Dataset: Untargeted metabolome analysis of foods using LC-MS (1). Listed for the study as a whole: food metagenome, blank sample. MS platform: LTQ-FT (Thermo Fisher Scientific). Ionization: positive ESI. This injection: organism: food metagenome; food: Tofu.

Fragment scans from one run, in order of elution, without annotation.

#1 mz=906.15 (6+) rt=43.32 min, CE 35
mz: 844.912, 872.578, 875.777, 879.626, 887.425, 925.495, 939.268, 961.901, 984.439, 985.474, 1001.588, 1024.754, 1046.862, 1050.270, 1098.757, 1099.373, 1127.374, 1145.314, 1173.575, 1202.059, 1837.240, 1957.658
Relative intensity: 8, 13, 8, 58, 9, 6, 15, 40, 13, 8, 9, 11, 12, 20, 39, 100, 19, 12, 18, 19, 7, 9

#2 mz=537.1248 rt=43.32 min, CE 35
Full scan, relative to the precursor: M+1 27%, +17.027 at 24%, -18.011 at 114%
mz: 177.138, 204.962, 280.187, 289.308, 295.269, 312.116, 330.820, 339.094, 342.769, 353.220, 375.374, 377.456, 379.044, 405.370, 407.076, 410.449, 422.297, 440.238, 454.374, 501.375, 519.250, 527.946
Relative intensity: 20, 5, 6, 20, 11, 11, 10, 5, 17, 5, 8, 6, 7, 7, 9, 7, 12, 5, 13, 48, 100, 14

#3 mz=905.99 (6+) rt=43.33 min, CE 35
mz: 872.473, 875.395, 876.167, 879.530, 916.138, 939.079, 961.763, 984.529, 985.633, 1001.701, 1024.619, 1042.631, 1047.126, 1050.219, 1094.825, 1099.206, 1127.332, 1145.133, 1173.507, 1174.167, 1201.806, 1972.686
Relative intensity: 6, 5, 5, 38, 5, 7, 27, 10, 6, 6, 8, 5, 6, 18, 7, 100, 14, 14, 9, 8, 11, 20

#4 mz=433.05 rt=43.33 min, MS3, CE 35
mz: 271.158
Relative intensity: 100

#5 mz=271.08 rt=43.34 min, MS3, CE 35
mz: 144.959, 149.002, 152.978, 157.035, 159.241, 165.015, 187.000, 215.104, 225.041, 229.018, 243.117, 249.601, 252.908
Relative intensity: 18, 18, 48, 6, 7, 10, 5, 100, 2, 4, 76, 7, 42

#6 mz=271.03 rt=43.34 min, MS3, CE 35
mz: 117.119, 121.011, 125.046, 144.952, 152.995, 165.026, 169.167, 181.059, 196.991, 207.156, 215.004, 225.027, 227.112, 235.069, 243.141, 253.013
Relative intensity: 2, 4, 4, 26, 36, 6, 4, 9, 30, 4, 100, 63, 10, 3, 62, 88

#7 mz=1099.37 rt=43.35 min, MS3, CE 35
mz: 568.367, 833.786, 876.108, 948.681, 980.563, 981.624, 986.071, 986.967, 997.444, 1006.225, 1010.759, 1029.715, 1033.615, 1037.696, 1038.378, 1042.684, 1066.912, 1070.474, 1074.704, 1075.818, 1077.531, 1079.870
Relative intensity: 26, 19, 31, 49, 21, 33, 36, 26, 19, 29, 21, 50, 20, 33, 61, 100, 25, 20, 40, 20, 50, 21

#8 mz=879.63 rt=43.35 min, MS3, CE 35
mz: 333.210, 348.336, 499.533, 587.202, 605.776, 626.700, 641.213, 678.989, 753.754, 767.751, 797.635, 808.431, 823.819, 827.473, 829.023, 831.405, 844.919, 863.931, 865.553
Relative intensity: 27, 79, 24, 14, 57, 27, 93, 79, 100, 18, 46, 34, 41, 95, 10, 38, 61, 77, 37

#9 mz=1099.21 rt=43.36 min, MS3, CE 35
mz: 455.023, 500.042, 549.111, 841.780, 872.512, 925.161, 986.326, 997.661, 998.458, 1005.802, 1010.634, 1015.808, 1034.272, 1038.168, 1042.450, 1066.534, 1070.302, 1074.795, 1077.599, 1081.116, 1083.871, 1085.329
Relative intensity: 14, 15, 22, 23, 29, 29, 100, 32, 16, 29, 45, 25, 17, 30, 25, 65, 20, 40, 29, 17, 42, 54

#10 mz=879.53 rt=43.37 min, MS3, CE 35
mz: 469.550, 578.626, 598.476, 717.558, 722.799, 736.273, 763.148, 771.701, 776.085, 788.707, 795.353, 810.924, 820.771, 831.138, 835.452, 844.882, 848.182, 865.234, 865.981, 873.004
Relative intensity: 72, 10, 62, 41, 36, 54, 42, 24, 59, 26, 45, 21, 77, 39, 13, 100, 40, 50, 32, 11

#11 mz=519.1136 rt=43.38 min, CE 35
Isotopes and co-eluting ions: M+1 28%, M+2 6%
mz: 271.057
Relative intensity: 100

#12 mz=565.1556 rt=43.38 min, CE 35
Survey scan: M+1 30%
mz: 271.145, 433.057
Relative intensity: 14, 100

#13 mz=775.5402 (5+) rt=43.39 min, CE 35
mz: 735.185, 738.890, 756.271, 757.918, 761.237, 763.410, 894.267, 896.655, 901.169, 901.914, 920.181, 922.289, 923.214, 927.015, 928.409, 932.507, 933.171, 940.417, 944.969, 951.980, 1893.583, 1979.575
Relative intensity: 23, 26, 17, 20, 25, 19, 34, 23, 64, 32, 14, 17, 52, 45, 18, 19, 31, 48, 100, 59, 24, 26

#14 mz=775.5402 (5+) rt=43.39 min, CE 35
mz: 758.279, 760.523, 761.682, 894.479, 901.357, 902.166, 922.795, 927.148, 928.142, 932.836, 933.870, 940.665, 941.436, 944.838, 945.798, 946.860, 947.809, 951.847, 1954.810, 1967.380, 1993.779, 1997.162
Relative intensity: 23, 26, 20, 31, 100, 32, 24, 23, 25, 58, 27, 53, 21, 89, 21, 26, 34, 39, 46, 94, 92, 42

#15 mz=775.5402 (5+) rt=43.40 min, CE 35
mz: 755.980, 757.565, 761.169, 882.014, 894.458, 901.339, 923.074, 927.274, 928.262, 932.891, 936.413, 937.695, 940.602, 944.158, 945.090, 947.692, 951.968, 1901.510, 1912.010, 1916.706, 1970.526, 1996.167
Relative intensity: 21, 29, 38, 17, 35, 100, 17, 46, 16, 42, 17, 17, 29, 23, 98, 28, 49, 18, 28, 31, 95, 24

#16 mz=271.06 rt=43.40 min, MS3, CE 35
mz: 124.944, 132.830, 144.978, 149.159, 152.975, 168.969, 181.043, 197.011, 208.946, 215.084, 225.126, 227.154, 235.117, 243.146, 253.050
Relative intensity: 2, 2, 34, 3, 50, 11, 5, 29, 3, 92, 50, 14, 3, 65, 100

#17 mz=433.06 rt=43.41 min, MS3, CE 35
mz: 271.107
Relative intensity: 100

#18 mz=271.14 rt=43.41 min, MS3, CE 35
mz: 132.935, 148.983, 152.966, 159.050, 160.894, 165.005, 181.158, 183.051, 187.140, 202.911, 215.053, 225.024, 243.104, 253.209
Relative intensity: 5, 18, 93, 18, 5, 5, 6, 3, 16, 7, 100, 13, 79, 24

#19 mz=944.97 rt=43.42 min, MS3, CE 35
mz: 274.020, 708.379, 736.506, 877.159, 880.163, 918.374, 920.519, 925.766, 931.594, 933.873, 936.131
Relative intensity: 14, 54, 39, 43, 100, 26, 5, 34, 17, 75, 19

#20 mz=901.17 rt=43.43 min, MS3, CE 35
mz: 274.234, 380.295, 430.043, 544.972, 816.160, 818.375, 830.375, 854.801, 859.042, 863.000, 868.818, 870.493, 873.300, 876.560, 877.311, 882.677, 887.440, 889.226, 889.920
Relative intensity: 12, 8, 5, 9, 3, 23, 55, 27, 44, 15, 79, 7, 49, 100, 9, 18, 49, 9, 72

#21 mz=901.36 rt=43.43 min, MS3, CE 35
mz: 679.065, 833.541, 851.028, 857.713, 864.803, 869.483, 872.316, 873.027, 875.726, 890.150
Relative intensity: 9, 25, 56, 11, 34, 100, 31, 6, 27, 15

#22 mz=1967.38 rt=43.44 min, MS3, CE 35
mz: 890.905, 1739.020, 1789.637, 1801.217, 1815.303, 1855.944, 1858.285, 1859.657, 1861.087, 1874.153, 1882.726, 1910.739, 1914.973, 1917.119, 1921.912, 1937.654, 1940.208, 1948.142, 1950.982, 1954.845, 1956.564, 1963.547
Relative intensity: 8, 9, 45, 26, 7, 11, 36, 6, 9, 100, 7, 9, 8, 33, 11, 28, 6, 71, 9, 39, 27, 90

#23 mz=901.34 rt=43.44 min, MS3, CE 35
mz: 288.973, 595.230, 639.888, 800.363, 804.974, 822.776, 825.307, 832.834, 833.950, 858.534, 859.286, 864.188, 870.025, 871.672, 872.699, 876.771, 877.592, 883.548, 886.012, 886.778, 887.598, 890.550
Relative intensity: 6, 15, 9, 22, 16, 6, 51, 22, 25, 21, 42, 25, 25, 27, 100, 21, 6, 49, 17, 30, 27, 19

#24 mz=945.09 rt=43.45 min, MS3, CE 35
mz: 274.323, 303.970, 358.336, 411.315, 566.102, 607.957, 719.310, 783.145, 792.894, 853.864, 876.840, 886.729, 893.706, 900.924, 902.190, 911.683, 919.545, 921.939, 926.307, 928.627
Relative intensity: 4, 5, 7, 5, 7, 25, 7, 26, 23, 23, 65, 6, 16, 16, 7, 46, 30, 100, 70, 8

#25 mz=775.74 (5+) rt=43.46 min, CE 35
mz: 753.706, 757.358, 761.069, 765.357, 811.473, 894.408, 897.242, 901.373, 914.358, 918.893, 922.987, 927.111, 928.205, 928.836, 932.697, 933.452, 940.422, 944.833, 947.511, 951.827, 1989.586, 1993.048
Relative intensity: 20, 25, 19, 17, 29, 38, 18, 100, 24, 27, 52, 24, 30, 17, 34, 29, 34, 95, 26, 81, 18, 18

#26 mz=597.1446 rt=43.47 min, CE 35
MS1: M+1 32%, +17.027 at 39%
mz: 180.976, 188.070, 207.030, 287.167, 288.279, 289.039, 434.186, 449.434, 450.416, 451.348, 468.155, 483.211, 512.024, 519.609, 552.937, 561.243, 565.650, 575.885, 577.162, 578.909, 580.697, 585.103
Relative intensity: 9, 8, 57, 99, 90, 26, 10, 32, 11, 18, 8, 10, 13, 10, 8, 10, 23, 13, 13, 30, 34, 100

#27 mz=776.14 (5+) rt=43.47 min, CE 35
mz: 756.854, 760.607, 811.635, 879.418, 894.157, 895.066, 901.454, 918.807, 922.905, 923.870, 927.045, 928.216, 932.820, 940.708, 941.793, 944.912, 945.628, 947.193, 952.350, 954.683, 1883.543, 1912.168
Relative intensity: 15, 24, 25, 18, 21, 26, 100, 26, 56, 30, 26, 21, 23, 22, 17, 37, 19, 26, 32, 18, 16, 17

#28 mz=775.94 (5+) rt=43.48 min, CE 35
mz: 754.010, 756.251, 757.438, 761.107, 811.669, 894.480, 896.970, 901.361, 902.303, 912.461, 918.676, 922.896, 923.635, 927.240, 932.275, 933.098, 940.381, 944.839, 947.720, 951.844, 1944.868, 1963.196
Relative intensity: 25, 26, 34, 32, 42, 42, 27, 100, 23, 21, 38, 47, 30, 45, 21, 65, 50, 67, 28, 95, 65, 26

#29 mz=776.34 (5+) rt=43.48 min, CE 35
mz: 758.156, 765.471, 811.593, 879.378, 896.994, 901.092, 901.743, 919.044, 922.677, 923.461, 927.191, 932.902, 940.484, 941.388, 944.651, 945.393, 947.790, 952.490, 1970.339, 1987.577, 1991.055, 1996.720
Relative intensity: 46, 32, 55, 41, 34, 75, 82, 54, 44, 57, 56, 100, 45, 45, 34, 95, 48, 56, 68, 37, 36, 99

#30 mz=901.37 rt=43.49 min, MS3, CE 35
mz: 359.135, 738.023, 787.720, 840.989, 842.747, 846.133, 850.525, 855.001, 862.100, 864.522, 868.858, 869.492, 871.766, 872.411, 873.217, 875.460, 878.481, 879.359, 883.573, 885.587, 887.757, 890.089
Relative intensity: 12, 16, 51, 42, 28, 32, 63, 99, 100, 58, 15, 70, 36, 49, 94, 77, 43, 63, 88, 89, 71, 64
